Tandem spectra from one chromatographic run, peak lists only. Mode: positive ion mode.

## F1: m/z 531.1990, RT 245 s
531.197,287
207.065,102
163.087,132
145.076,1000

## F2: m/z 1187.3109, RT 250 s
449.108,163
415.101,42
387.106,64
369.097,301
343.117,65
287.055,1000
275.055,56

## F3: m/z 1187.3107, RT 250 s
449.107,174
387.107,61
369.096,287
343.118,57
287.055,1000
275.055,53

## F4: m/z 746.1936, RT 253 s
584.137,233
335.033,43
334.971,79
317.103,53
317.066,1000
268.081,251

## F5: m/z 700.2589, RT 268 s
700.257,1000
334.989,130
334.949,112
324.107,68
160.089,45
125.130,50
82.925,54
61.887,41
50.041,34

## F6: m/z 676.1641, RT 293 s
369.117,106
351.107,85
350.156,53
335.008,62
207.065,1000
191.143,86
162.037,147

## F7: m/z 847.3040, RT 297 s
635.790,40
522.438,54
402.915,57
400.836,44
317.066,1000
207.138,99
165.127,359
147.116,42
99.045,112
64.031,41

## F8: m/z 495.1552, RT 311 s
451.162,492
427.817,51
409.153,1000
397.191,59
349.131,81
325.132,68
307.121,266
247.094,227
209.021,52
89.126,46
88.010,49
82.966,43
81.882,40

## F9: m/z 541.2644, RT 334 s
541.260,1000
335.120,118
335.080,60
293.209,50
275.201,130
78.087,34
58.934,31

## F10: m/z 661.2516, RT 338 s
599.249,64
573.995,46
455.831,40
430.175,51
335.116,175
303.134,962
301.118,173
300.757,45
285.123,1000
243.113,82

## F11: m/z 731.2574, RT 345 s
385.138,133
335.138,114
335.093,99
303.134,1000
301.118,72
285.123,971
285.092,49
252.087,51
243.114,61
148.076,64

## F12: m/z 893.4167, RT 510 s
633.202,278
615.192,361
539.244,45
449.198,60
407.187,236
372.988,333
354.978,213
336.967,88
335.258,591
333.151,1000
298.952,169
198.969,52

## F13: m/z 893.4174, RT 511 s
633.203,309
615.191,435
449.199,76
407.188,231
372.988,412
354.978,245
336.967,63
335.258,654
333.151,1000
298.952,153
198.969,57

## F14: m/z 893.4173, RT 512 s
633.203,277
615.192,303
407.187,227
372.990,335
354.979,226
336.968,94
335.258,542
333.151,1000
298.951,168
280.941,40
262.930,49
198.969,56
95.086,50

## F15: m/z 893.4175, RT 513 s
747.714,46
633.202,292
615.192,365
407.189,230
372.988,321
354.978,196
336.967,79
335.258,585
334.155,60
333.151,1000
298.950,159
280.941,42

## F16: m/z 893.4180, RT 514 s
774.037,69
673.966,72
633.204,281
615.190,448
449.196,98
414.003,62
407.187,235
384.204,73
372.989,456
354.977,228
335.258,607
333.151,1000
309.680,61
298.952,180
198.968,64
137.828,52
95.086,50
87.011,49

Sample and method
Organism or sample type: Brassica juncea
MS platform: Orbitrap Fusion
This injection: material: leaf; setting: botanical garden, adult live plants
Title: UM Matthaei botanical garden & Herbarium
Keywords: Plant peptides
